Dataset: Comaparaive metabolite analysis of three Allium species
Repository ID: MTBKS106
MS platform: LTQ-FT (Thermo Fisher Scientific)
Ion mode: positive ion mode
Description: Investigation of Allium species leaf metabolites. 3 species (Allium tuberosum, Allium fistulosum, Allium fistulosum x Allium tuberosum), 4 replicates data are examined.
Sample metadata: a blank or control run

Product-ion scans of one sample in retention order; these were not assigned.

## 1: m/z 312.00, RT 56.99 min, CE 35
mass_to_charge = { 177.11, 179.08, 179.92, 182.06, 203.94, 205.01, 206.07, 208.01, 209.08, 210.07, 211.07, 217.94, 226.99, 242.03, 244.10, 245.15, 246.10, 247.06, 248.03, 249.05, 268.77, 269.97, 281.98, 283.31, 284.11 };
height = { 0.08, 0.02, 0.01, 0.03, 0.20, 0.01, 0.10, 0.03, 0.02, 0.06, 0.06, 0.02, 0.03, 0.03, 0.01, 0.02, 0.58, 0.11, 0.28, 0.04, 0.02, 0.54, 0.01, 0.09, 1.00 };

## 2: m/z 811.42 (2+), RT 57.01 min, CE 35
mass_to_charge = { 308.31, 456.33, 666.12, 666.99, 679.86, 680.54, 681.41, 722.60, 723.45, 727.69, 736.31, 737.10, 788.10, 788.89, 793.24, 793.98, 795.06, 801.76, 994.39, 995.35, 1065.35, 1066.47, 1067.51, 1164.53, 1165.58, 1166.72, 1221.58, 1222.57 };
height = { 0.04, 0.03, 0.21, 0.04, 0.45, 0.43, 0.05, 0.17, 0.05, 0.06, 0.85, 1.00, 0.27, 0.11, 0.11, 0.05, 0.03, 0.10, 0.05, 0.04, 0.09, 0.09, 0.03, 0.26, 0.15, 0.06, 0.11, 0.06 };

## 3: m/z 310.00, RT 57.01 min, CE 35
mass_to_charge = { 174.96, 177.03, 180.09, 202.05, 203.95, 208.14, 209.19, 210.22, 211.26, 218.20, 224.98, 240.05, 243.99, 245.02, 246.04, 247.04, 268.01, 280.87, 282.04 };
height = { 0.03, 0.04, 0.02, 0.09, 0.18, 0.04, 0.06, 0.03, 0.02, 0.02, 0.03, 0.03, 0.27, 0.06, 0.58, 0.07, 0.49, 0.02, 1.00 };

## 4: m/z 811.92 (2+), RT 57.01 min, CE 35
mass_to_charge = { 308.25, 666.19, 666.87, 679.96, 680.57, 681.47, 722.52, 723.19, 727.73, 728.65, 736.78, 737.52, 738.34, 788.53, 789.59, 793.56, 794.38, 802.32, 995.45, 1065.59, 1066.53, 1067.49, 1164.58, 1165.49, 1166.50, 1167.47, 1221.65, 1222.57 };
height = { 0.03, 0.13, 0.04, 0.18, 0.47, 0.07, 0.04, 0.17, 0.05, 0.05, 1.00, 0.47, 0.04, 0.25, 0.05, 0.10, 0.04, 0.10, 0.05, 0.04, 0.10, 0.03, 0.11, 0.22, 0.07, 0.03, 0.03, 0.12 };

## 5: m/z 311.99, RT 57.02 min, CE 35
mass_to_charge = { 108.07, 177.14, 178.99, 180.15, 182.05, 203.27, 203.97, 205.00, 205.98, 208.21, 209.05, 210.05, 211.08, 226.98, 241.83, 244.09, 246.01, 247.08, 248.05, 249.04, 267.96, 268.95, 269.95, 282.43, 283.34, 284.02 };
height = { 0.01, 0.05, 0.03, 0.02, 0.02, 0.02, 0.17, 0.01, 0.08, 0.02, 0.03, 0.05, 0.06, 0.03, 0.03, 0.01, 0.61, 0.12, 0.34, 0.05, 0.01, 0.03, 0.54, 0.01, 0.12, 1.00 };
